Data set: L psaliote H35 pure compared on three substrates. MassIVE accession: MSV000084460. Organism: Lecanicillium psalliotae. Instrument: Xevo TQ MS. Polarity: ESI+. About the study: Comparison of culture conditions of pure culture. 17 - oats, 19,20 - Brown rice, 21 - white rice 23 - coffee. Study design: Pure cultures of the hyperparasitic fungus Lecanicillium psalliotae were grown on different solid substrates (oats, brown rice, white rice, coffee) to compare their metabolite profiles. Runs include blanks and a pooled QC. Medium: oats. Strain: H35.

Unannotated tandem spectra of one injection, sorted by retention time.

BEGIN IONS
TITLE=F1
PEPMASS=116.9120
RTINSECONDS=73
102.0138 999
93.0375 485
END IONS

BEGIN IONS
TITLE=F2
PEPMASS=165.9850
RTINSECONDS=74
150.0531 999
148.0363 217
129.0154 217
122.0636 168
148.0457 157
97.0293 129
128.9470 129
124.0264 70
96.9632 67
133.0197 65
150.1619 62
149.0204 59
124.0459 57
149.0409 57
124.1089 45
95.0639 45
124.9562 42
147.0263 42
107.0604 41
141.0511 38
103.0097 36
110.0150 33
END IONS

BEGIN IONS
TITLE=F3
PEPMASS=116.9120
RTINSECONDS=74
90.2717 999
92.0279 491
90.0349 421
58.0665 298
END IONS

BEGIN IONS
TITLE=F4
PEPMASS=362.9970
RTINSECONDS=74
279.0057 999
303.0222 454
321.0097 372
321.0269 370
305.0109 361
252.9708 327
268.3025 327
277.0468 327
319.0346 285
328.9651 246
318.7767 242
281.0083 227
285.9858 212
231.0424 189
258.9916 185
250.0092 177
149.0222 169
306.0103 169
345.0164 165
228.9648 162
264.9814 162
200.9819 158
END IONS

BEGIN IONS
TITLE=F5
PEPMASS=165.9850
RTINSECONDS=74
150.0537 999
148.0385 552
96.9603 210
128.9477 204
151.0421 132
92.0549 89
149.0208 87
152.1366 77
150.1124 70
151.0581 69
94.0662 61
124.0396 49
143.0008 49
152.0469 48
55.9357 41
126.0726 41
136.0544 41
122.0554 41
121.0318 38
149.0300 37
84.0809 35
124.9605 35
END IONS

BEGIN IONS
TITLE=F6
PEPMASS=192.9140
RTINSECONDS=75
174.0326 999
178.0780 863
136.9852 627
178.0680 521
130.0444 301
151.0247 190
124.8741 166
74.0412 164
175.0425 140
156.0206 126
186.8268 124
135.0016 110
120.0263 101
136.0428 98
118.9720 95
152.0518 94
119.9736 92
180.1090 88
173.0114 85
65.0401 83
121.1459 81
154.1131 81
END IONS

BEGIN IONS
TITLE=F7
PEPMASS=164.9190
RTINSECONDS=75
150.0540 999
148.0406 588
149.0456 183
146.0399 118
141.1730 92
83.9312 85
149.0238 82
119.0569 72
123.0544 70
104.0518 68
127.0233 68
98.9572 52
119.0393 44
86.0481 42
128.0178 42
85.9331 41
65.0334 39
121.9722 37
143.0025 37
82.0649 36
133.0146 35
84.9579 31
END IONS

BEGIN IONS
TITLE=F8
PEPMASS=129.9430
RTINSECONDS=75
112.0390 999
113.0431 81
114.0410 35
END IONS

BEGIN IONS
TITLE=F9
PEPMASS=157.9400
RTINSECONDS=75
140.0369 999
115.0868 826
144.0897 527
140.1142 509
116.9772 346
97.9664 327
87.0025 254
143.0807 245
72.9852 205
126.0089 182
99.0535 171
98.0155 145
114.9959 145
115.0270 142
106.9892 136
119.0485 118
116.0023 116
116.9687 52
END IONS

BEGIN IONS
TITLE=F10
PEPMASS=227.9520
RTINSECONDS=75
213.0327 999
190.9947 690
141.9955 585
185.9825 283
147.0032 264
111.0443 201
187.0119 172
142.9927 171
211.0521 161
139.9801 130
194.9750 124
107.0331 121
170.0405 117
182.0341 100
187.0258 89
184.0153 81
174.0404 78
157.9939 78
128.0270 76
146.0338 76
194.9578 73
192.9996 73
END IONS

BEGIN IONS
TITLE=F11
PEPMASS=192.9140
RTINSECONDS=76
174.0343 999
178.0779 607
136.9865 493
178.0659 427
130.0421 264
118.9740 244
176.9560 218
154.9964 215
178.0130 177
174.1492 157
165.0511 155
136.0652 137
152.0858 128
153.0048 120
154.0347 111
175.0363 105
122.9651 104
155.9758 100
150.0800 93
151.0824 91
156.1419 89
136.1339 86
END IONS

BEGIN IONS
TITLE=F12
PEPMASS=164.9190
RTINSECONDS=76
150.0558 999
148.0378 878
94.9688 176
149.0416 172
105.0004 127
84.9586 101
151.0562 95
146.0328 90
136.0455 80
98.0148 75
149.0308 63
83.9295 59
135.0738 58
136.0733 55
138.0568 55
94.9467 46
151.0716 46
92.0442 45
94.0686 39
148.9553 37
110.0208 37
END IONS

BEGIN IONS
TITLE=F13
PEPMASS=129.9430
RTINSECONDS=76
112.0384 999
113.0406 62
84.0018 56
END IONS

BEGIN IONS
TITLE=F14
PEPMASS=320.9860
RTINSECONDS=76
279.0063 999
264.8970 761
122.0248 712
239.9624 692
262.9245 672
195.9708 600
193.9539 586
141.9964 536
132.9523 508
174.9696 498
211.9662 498
177.9597 457
153.0170 412
303.0081 394
305.0321 363
264.9093 339
195.9569 339
260.0383 296
282.9994 291
284.0113 290
183.9781 224
232.1083 222
END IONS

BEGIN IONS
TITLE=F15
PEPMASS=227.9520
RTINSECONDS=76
213.0326 999
190.9944 484
192.9916 300
141.9965 228
139.9817 171
171.0244 143
185.9860 128
147.0032 113
189.0027 97
145.0086 77
170.0371 74
85.0960 68
211.0053 62
188.0518 58
117.9356 55
184.0522 54
148.9058 54
185.0518 54
213.0825 49
142.9924 46
169.0422 44
147.0107 44
END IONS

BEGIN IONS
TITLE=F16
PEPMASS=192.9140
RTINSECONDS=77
178.0728 999
136.9834 827
174.0343 597
135.0071 304
155.0023 286
118.9744 262
130.0393 207
114.9412 185
116.9951 171
179.0531 147
154.9945 123
178.0046 121
153.0083 118
130.0479 93
109.9702 87
134.9917 82
146.9754 81
156.0196 80
188.8637 75
172.0744 70
174.1499 67
150.9617 62
END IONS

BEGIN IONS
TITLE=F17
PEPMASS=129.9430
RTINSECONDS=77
112.0398 999
113.0464 79
113.0327 75
67.0431 51
68.0474 49
END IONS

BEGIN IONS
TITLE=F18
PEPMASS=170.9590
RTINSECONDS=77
130.0107 999
78.9995 535
86.0185 359
134.9904 350
96.9610 347
129.0104 306
130.9915 249
130.0469 200
112.9607 147
142.9088 147
88.9845 146
85.9292 138
148.0846 131
97.0072 127
120.9536 118
113.0174 118
86.1062 114
147.1192 110
138.9579 110
88.9742 108
85.9958 90
70.9635 86
END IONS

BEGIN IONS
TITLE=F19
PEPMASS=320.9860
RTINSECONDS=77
195.9696 999
279.0034 774
239.9599 552
132.9577 370
281.0091 320
264.9044 315
221.9451 315
262.9299 309
304.0213 288
303.0118 250
284.0172 248
263.0535 248
194.9558 223
98.9790 217
174.9690 212
276.0693 197
200.9846 193
177.9587 186
193.9498 177
186.9662 162
188.0149 162
156.9968 159
END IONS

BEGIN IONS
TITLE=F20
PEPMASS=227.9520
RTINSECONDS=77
213.0331 999
190.9931 559
147.0063 407
141.9929 245
185.9757 193
192.9871 141
194.9726 138
192.9991 104
142.9998 92
185.9872 91
187.0165 91
170.0399 87
145.0046 69
188.1084 67
211.2286 65
184.0576 63
166.0139 60
183.0332 58
116.9962 57
72.9330 55
100.9321 54
168.9463 53
END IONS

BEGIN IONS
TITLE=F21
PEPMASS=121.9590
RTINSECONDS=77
108.0379 999
95.0463 277
93.0283 234
94.0281 234
103.0171 219
68.9979 215
END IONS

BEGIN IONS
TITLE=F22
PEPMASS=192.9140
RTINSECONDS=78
178.0715 999
174.0369 847
136.9843 389
135.0043 381
178.0116 215
118.9725 175
153.0077 150
154.9987 113
136.0585 87
156.0223 80
113.9617 76
155.9695 74
154.9871 68
133.0123 64
173.0161 62
174.1467 62
156.0019 57
130.0440 50
117.0922 49
132.9505 48
114.9463 48
134.9247 47
END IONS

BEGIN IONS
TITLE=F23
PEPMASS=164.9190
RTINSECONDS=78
150.0533 999
148.0385 732
94.0658 299
146.0266 157
130.0055 152
149.0226 130
128.0281 71
149.0412 71
149.0518 69
147.9703 63
83.9312 53
129.0413 53
147.0200 51
122.9833 41
84.9586 36
109.1357 36
139.0573 36
126.9657 35
126.9030 34
125.9680 33
136.0197 31
138.0485 31
END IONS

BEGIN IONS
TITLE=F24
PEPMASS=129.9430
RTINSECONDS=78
112.0385 999
128.0573 36
72.9409 33
113.0359 30
END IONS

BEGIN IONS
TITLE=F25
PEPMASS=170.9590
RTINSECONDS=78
130.0072 999
128.9507 579
88.9813 572
96.9608 389
131.0145 375
147.0224 329
153.0028 303
129.0049 260
136.9879 231
97.9907 214
79.0014 200
157.0103 188
144.0531 175
121.0322 162
129.0156 159
102.0879 154
118.9725 145
154.0116 132
128.9660 109
86.0154 107
134.9921 98
102.0142 90
END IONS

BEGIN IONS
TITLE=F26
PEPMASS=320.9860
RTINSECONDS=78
239.9593 999
279.0082 866
195.9678 843
193.9540 694
200.9887 499
262.9248 412
282.9473 367
127.9544 339
304.0244 329
276.0668 299
263.8794 297
305.0624 296
305.0393 259
173.9603 258
177.9616 250
263.0504 236
260.0406 231
122.0192 221
237.9356 221
283.0007 219
264.9088 212
281.0568 190
END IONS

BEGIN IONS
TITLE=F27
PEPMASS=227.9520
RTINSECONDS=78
213.0326 999
190.9976 550
192.9952 285
190.9875 265
191.0159 205
141.9998 194
147.0014 154
194.9706 146
211.0031 132
209.0212 97
185.9861 94
141.9913 94
214.0297 85
189.0310 79
192.9784 66
198.0350 66
169.0267 65
212.9938 61
195.0603 60
187.0366 57
194.9893 53
116.9909 52
END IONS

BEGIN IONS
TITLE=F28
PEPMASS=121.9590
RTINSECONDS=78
80.0524 999
END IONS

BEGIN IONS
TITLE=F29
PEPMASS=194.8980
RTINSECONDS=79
178.0707 999
157.0116 708
136.9847 536
116.9763 329
118.9725 320
138.9613 279
154.9895 206
135.0057 185
114.9482 183
155.9727 175
179.9861 172
136.0690 155
102.0294 152
111.9869 130
113.9394 124
158.0042 120
178.0061 113
120.9558 107
113.9616 105
113.0191 102
115.1047 102
180.0015 101
END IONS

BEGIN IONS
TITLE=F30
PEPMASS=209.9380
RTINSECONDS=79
171.0233 999
192.9754 930
190.9943 472
152.0701 387
191.0358 300
172.0188 242
128.0290 210
148.9864 166
191.9968 132
114.9983 126
146.0373 117
131.9672 113
147.0056 109
194.9519 98
134.0598 93
170.0116 93
135.0015 82
136.9810 79
168.9742 78
127.0320 78
191.0212 71
193.9713 68
END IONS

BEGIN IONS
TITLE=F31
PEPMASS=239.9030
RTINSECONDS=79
182.0019 999
156.0237 448
200.0123 400
220.9879 383
222.9665 254
174.0331 183
177.0034 141
196.0569 117
201.0350 91
202.0498 90
183.9324 80
202.0291 74
224.0321 73
199.0211 69
199.9256 66
155.0288 66
194.9684 65
173.0414 55
223.0180 55
125.9648 54
180.9721 54
198.0047 52
END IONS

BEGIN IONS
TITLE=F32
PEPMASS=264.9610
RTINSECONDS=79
220.9880 999
136.0600 563
250.0286 348
191.0142 295
250.9625 258
222.9638 243
238.9972 206
192.9896 204
176.9852 133
221.9922 129
178.9596 99
194.0010 93
209.0264 90
193.0076 82
251.0521 81
196.9523 78
227.0197 77
185.9828 71
189.0234 71
174.9773 65
182.0358 65
164.8786 61
END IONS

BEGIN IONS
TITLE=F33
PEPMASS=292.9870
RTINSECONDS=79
256.0179 999
275.0461 765
275.0658 643
257.0338 554
277.0537 508
277.9855 508
278.0181 500
210.0037 482
276.0484 475
259.0144 406
247.0554 383
179.9530 371
273.9851 357
253.0439 309
189.9201 305
250.9590 280
250.0273 262
274.0266 258
250.0463 243
174.9613 235
209.0455 224
257.0639 221
END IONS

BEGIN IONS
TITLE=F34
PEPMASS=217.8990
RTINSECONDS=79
202.0295 999
177.0163 826
178.9575 782
135.0062 539
183.9320 531
178.9997 481
202.0498 478
201.0442 471
182.0050 450
141.0151 441
117.9216 389
156.0235 297
199.0134 285
134.9763 267
181.0039 263
117.1106 223
176.0304 223
158.0443 203
174.0347 201
203.0117 178
136.9859 174
138.9696 166
END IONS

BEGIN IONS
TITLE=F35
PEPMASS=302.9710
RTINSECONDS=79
284.0164 999
285.0168 236
285.9931 223
219.0254 121
240.0320 100
287.0337 98
172.8666 91
243.9949 89
259.0407 75
259.0192 72
258.9920 71
263.0171 67
286.0137 58
177.9725 57
288.9791 57
116.9772 51
289.0376 48
261.0557 48
200.0155 46
114.9943 45
232.9612 45
199.9782 44
END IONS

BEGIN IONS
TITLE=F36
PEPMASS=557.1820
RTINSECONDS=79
213.0315 999
231.0407 942
201.0333 700
171.0203 615
145.0085 502
350.8349 330
273.0515 303
476.9657 259
159.0227 250
292.8441 229
367.0016 229
393.0834 192
175.0160 184
231.0850 184
345.0080 175
157.0110 172
503.1301 172
414.9612 152
386.4692 143
530.9944 137
249.0681 134
232.0410 131
END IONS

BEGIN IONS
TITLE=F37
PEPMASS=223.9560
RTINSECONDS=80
141.9966 999
165.9235 698
166.9592 672
138.9711 592
185.9832 587
142.9034 486
183.9321 479
183.0187 405
97.9683 320
164.9769 277
139.9815 269
205.0141 260
141.9574 253
203.1360 245
184.0229 245
204.9949 230
184.0507 221
140.9963 179
207.9953 179
121.0699 170
142.9119 156
124.8943 154
END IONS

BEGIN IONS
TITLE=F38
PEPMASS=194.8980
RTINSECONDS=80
178.0731 999
116.9764 736
157.0058 586
155.9787 548
136.9804 482
118.9728 349
138.9646 285
175.0183 240
120.9532 211
158.0021 204
157.9912 169
158.9957 165
152.0609 163
98.9720 156
156.0002 148
106.9933 138
154.9941 137
96.9742 136
179.9877 132
135.0039 123
111.9793 112
151.0574 108
END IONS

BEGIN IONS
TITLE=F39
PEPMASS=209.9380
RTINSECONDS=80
192.9733 999
171.0227 825
152.0704 707
191.0343 523
190.9902 427
148.9830 307
172.0194 304
194.9474 295
164.9776 273
167.9710 240
128.0260 186
134.0590 172
163.0516 129
132.0282 128
194.9642 117
170.0151 109
193.0052 98
128.9614 95
192.0357 94
153.0653 92
126.9529 92
183.9259 90
END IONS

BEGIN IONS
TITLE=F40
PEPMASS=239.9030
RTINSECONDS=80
182.0014 999
200.0124 479
223.0248 286
156.0228 275
183.9955 139
220.9893 112
199.0226 98
224.0182 93
218.0211 92
200.9921 88
222.9664 79
223.0371 78
174.0376 68
198.0359 59
199.0076 58
182.0477 52
202.0383 44
198.9850 37
130.0390 37
157.0300 36
136.9695 34
223.1036 33
END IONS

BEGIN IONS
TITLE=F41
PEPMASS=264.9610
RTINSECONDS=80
136.0613 999
220.9878 997
250.0258 709
191.0126 433
222.9852 314
209.9957 261
223.0184 260
250.9556 255
204.9515 216
236.0702 186
250.0420 153
220.0339 153
195.0215 144
139.9844 135
161.9145 133
176.9958 133
221.9948 133
182.9042 128
238.9960 123
192.9963 119
226.9710 119
224.9439 117
END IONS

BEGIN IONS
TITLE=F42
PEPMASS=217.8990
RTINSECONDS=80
136.9541 999
201.0411 812
156.0212 802
202.0322 750
199.0650 667
199.0159 666
203.0311 655
200.0160 651
141.0090 604
202.0515 425
182.0065 414
178.9939 372
203.0133 371
160.0264 365
97.0299 319
188.0739 319
183.9366 290
174.0277 264
135.0078 235
181.9977 231
111.0407 227
113.0129 227
END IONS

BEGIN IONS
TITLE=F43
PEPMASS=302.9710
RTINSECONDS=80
284.0085 999
172.8623 921
284.0192 610
285.0134 485
285.9936 369
240.0360 313
173.8662 290
287.9837 276
203.8601 259
199.0182 232
174.8784 229
249.9318 219
217.0247 210
268.0077 189
243.0257 183
257.0457 183
261.9165 183
240.0224 177
262.0789 172
288.1396 161
269.1251 152
262.9032 149
END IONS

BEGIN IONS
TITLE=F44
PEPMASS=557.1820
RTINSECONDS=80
213.0323 999
231.0453 732
157.0093 390
111.0445 314
214.0354 233
195.0240 217
291.0599 197
201.0254 195
171.0184 183
145.0088 163
542.1069 158
273.0565 152
528.0196 138
255.0480 136
201.0387 133
279.0241 131
333.0938 121
522.0616 117
187.0200 115
183.0207 100
205.0297 91
185.0374 91
END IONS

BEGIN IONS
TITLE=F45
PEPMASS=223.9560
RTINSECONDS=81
142.9074 999
141.9949 725
165.9220 469
124.8946 451
183.9375 446
85.0243 404
141.9561 346
94.0718 335
164.9778 279
183.9286 269
139.0332 229
210.8361 215
141.0120 205
185.0355 205
97.9739 205
209.0283 198
205.0133 195
204.9513 181
200.0563 178
166.9562 172
180.9982 171
140.9571 163
END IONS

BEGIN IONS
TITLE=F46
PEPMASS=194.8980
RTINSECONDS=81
178.0711 999
116.9770 310
178.0614 289
106.9901 214
157.0069 212
157.9986 201
114.9510 182
155.9713 130
138.9601 127
118.9720 104
179.9895 101
154.9974 90
136.9822 84
116.9676 83
158.0354 68
179.0755 68
135.9250 59
120.9551 54
114.9653 48
178.0104 48
136.0623 47
156.0265 42
END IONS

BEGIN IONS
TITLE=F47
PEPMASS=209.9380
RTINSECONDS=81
171.0224 999
152.0691 377
192.9738 372
191.0323 339
172.0265 283
134.0611 164
192.0400 162
146.0375 146
126.9418 134
195.0198 122
165.9289 112
128.0311 111
144.9752 88
172.0143 82
190.9926 80
153.0728 72
183.9339 69
152.9739 61
194.9535 59
99.9566 59
114.9953 57
166.9507 55
END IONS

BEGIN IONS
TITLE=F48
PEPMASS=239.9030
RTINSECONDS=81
182.0020 999
200.0123 651
156.0212 342
223.0239 238
199.0180 193
174.0330 143
224.0086 108
183.9314 92
195.0218 78
142.9071 77
202.0282 75
177.9602 73
146.0020 72
183.0011 71
201.0161 65
197.0390 65
198.9839 65
210.9757 63
225.0340 62
157.0269 59
224.0239 53
204.0335 45
END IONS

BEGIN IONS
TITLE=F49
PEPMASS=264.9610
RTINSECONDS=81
136.0637 999
250.0236 744
220.9733 504
209.9992 420
209.9884 405
182.9854 334
188.9011 198
182.0352 175
137.9792 159
178.9565 159
250.9629 159
218.9970 156
198.0305 151
141.9921 146
187.0477 143
228.0000 137
137.0865 134
203.9950 122
183.9637 113
172.0483 112
221.0830 107
161.9699 100
END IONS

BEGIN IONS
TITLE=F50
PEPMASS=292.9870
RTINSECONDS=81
275.0628 999
233.0065 615
256.0211 527
170.9723 487
275.0497 468
221.8963 442
189.9628 405
249.0380 399
257.0156 372
277.0390 336
161.9182 318
165.0469 305
235.9632 292
204.9391 283
189.9148 266
189.0785 264
249.0535 247
153.0471 234
230.9855 226
232.9126 226
246.9976 208
236.0644 208
END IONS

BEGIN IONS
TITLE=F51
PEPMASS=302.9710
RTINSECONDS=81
284.0127 999
287.9825 724
284.0302 630
240.0460 413
172.8613 408
203.0115 384
128.8648 379
229.0477 374
216.9383 370
260.9998 350
286.0007 344
259.0159 333
114.9473 331
69.0694 321
156.9955 312
256.9197 306
285.0215 295
177.9754 289
100.0056 287
263.0383 285
229.0274 283
175.0595 282
END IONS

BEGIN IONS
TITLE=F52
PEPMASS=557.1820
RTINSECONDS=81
231.0462 999
171.0204 997
145.0070 761
213.0316 725
201.0314 427
291.0644 410
225.0325 209
273.0555 202
418.3653 199
231.0852 146
183.0202 125
412.8133 125
315.0616 115
129.0540 105
205.0286 105
395.9506 105
287.0739 103
293.0670 96
456.0548 96
478.9666 94
190.0817 92
202.0298 84
END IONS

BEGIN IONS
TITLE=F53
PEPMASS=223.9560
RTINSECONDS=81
141.9931 999
124.8999 818
139.9764 652
183.0204 562
178.0692 555
142.9075 542
183.9315 497
186.0412 486
149.0621 390
97.9693 332
137.9644 312
166.9938 309
185.0308 287
185.0052 285
120.1234 262
185.9770 240
124.8886 236
206.0040 227
185.0646 211
195.0796 211
184.9575 203
207.0191 192
END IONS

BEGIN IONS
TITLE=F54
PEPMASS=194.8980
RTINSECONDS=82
178.0721 999
157.0101 485
116.9750 273
157.9992 218
155.9707 192
136.9829 180
179.0741 153
158.0162 124
120.9518 118
150.0825 106
113.9600 84
116.9821 81
113.9416 71
118.9740 71
113.0149 63
147.0210 60
118.0400 57
106.9931 53
179.9926 51
138.9640 51
156.9767 51
138.0637 50
END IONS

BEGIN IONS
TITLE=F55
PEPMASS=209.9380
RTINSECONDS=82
171.0232 999
191.0354 406
152.0708 376
172.0249 203
190.9959 200
134.0608 186
128.0279 178
146.0367 143
195.0144 143
192.9714 142
174.9891 104
195.0237 100
192.0655 87
142.9933 80
148.9889 69
173.0051 69
118.9730 67
143.0231 65
170.0167 64
129.0143 63
183.9321 63
135.0703 62
END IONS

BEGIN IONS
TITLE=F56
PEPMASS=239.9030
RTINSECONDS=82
182.0027 999
200.0145 438
223.0280 127
156.0247 125
200.0011 89
224.0131 84
199.0164 70
155.0301 59
183.0057 53
174.0399 48
177.9608 48
183.9372 45
174.0273 40
142.9062 39
156.9639 37
178.9226 36
100.9507 34
200.9875 34
122.0242 32
224.1060 30
197.9990 29
201.0331 28
END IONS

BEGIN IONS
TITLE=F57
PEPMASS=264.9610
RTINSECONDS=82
250.0292 999
136.0597 796
209.9927 410
223.0154 303
229.0402 295
250.9622 243
218.9923 226
249.0456 202
169.9958 192
196.9020 177
182.0342 163
182.9859 160
200.0517 157
224.9875 155
222.0713 137
228.0127 129
205.1066 106
251.0346 106
111.0462 103
222.9818 103
204.9580 100
210.0082 99
END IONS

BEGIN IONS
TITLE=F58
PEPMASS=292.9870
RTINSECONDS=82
275.0561 999
249.0426 466
276.0559 366
277.0300 236
161.9177 202
204.9508 202
219.0680 197
250.0263 195
222.9483 182
274.0136 177
229.0370 172
209.9967 169
258.0717 169
234.9587 166
229.9746 161
233.9067 161
270.0600 159
164.9695 154
254.0042 151
180.0334 149
249.0587 147
247.0536 147
END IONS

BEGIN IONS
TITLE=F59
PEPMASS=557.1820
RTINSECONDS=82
213.0328 999
231.0439 946
171.0220 890
291.0609 415
145.0064 368
201.0315 314
183.0187 283
273.0573 233
480.1038 227
187.0289 219
189.0372 211
232.0508 204
255.0480 195
367.0515 182
394.1061 165
274.0573 148
112.9579 124
263.0747 124
233.0405 122
157.0126 120
163.0184 120
327.0705 114
END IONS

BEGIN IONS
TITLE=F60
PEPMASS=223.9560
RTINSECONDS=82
183.9316 999
97.9666 426
185.9832 419
141.9931 411
142.9060 295
165.0578 261
183.0183 259
169.0225 249
184.9985 215
185.0390 212
165.9243 169
207.0259 161
181.9969 156
99.9424 152
145.0045 133
141.9577 129
210.0003 128
140.9580 123
145.9229 116
145.9342 101
79.0511 100
139.0512 100
END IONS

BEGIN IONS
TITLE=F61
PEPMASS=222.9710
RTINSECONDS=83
142.9042 999
183.9337 720
97.9685 498
204.0882 457
165.0497 450
181.9899 446
124.8945 435
141.9592 410
151.9333 375
79.0524 364
207.0346 346
183.0213 308
206.0035 303
182.9995 292
137.9648 278
186.1670 271
140.9584 232
185.0014 221
185.9807 219
139.9848 218
129.0008 207
184.0196 196
END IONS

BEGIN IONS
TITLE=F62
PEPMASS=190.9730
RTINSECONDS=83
174.0303 999
130.0447 438
174.0381 385
172.0209 242
146.9792 222
173.0219 169
112.0312 117
136.0495 109
176.9539 109
174.1493 106
156.0206 98
127.9587 90
176.0381 79
98.9553 75
175.0328 71
98.9745 70
154.0361 63
135.0069 61
150.0388 58
109.9502 54
160.0223 52
146.0380 51
END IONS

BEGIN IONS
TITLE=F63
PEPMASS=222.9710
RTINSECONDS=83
183.9334 999
182.9867 701
142.9057 655
141.9903 648
141.9616 593
97.9657 573
207.0366 485
165.0593 430
204.0887 426
124.8983 422
182.9508 413
183.9232 381
166.9596 315
140.9646 307
183.9718 287
184.0208 221
208.9959 221
140.9990 217
121.0043 213
137.9581 204
182.9639 197
141.0150 192
END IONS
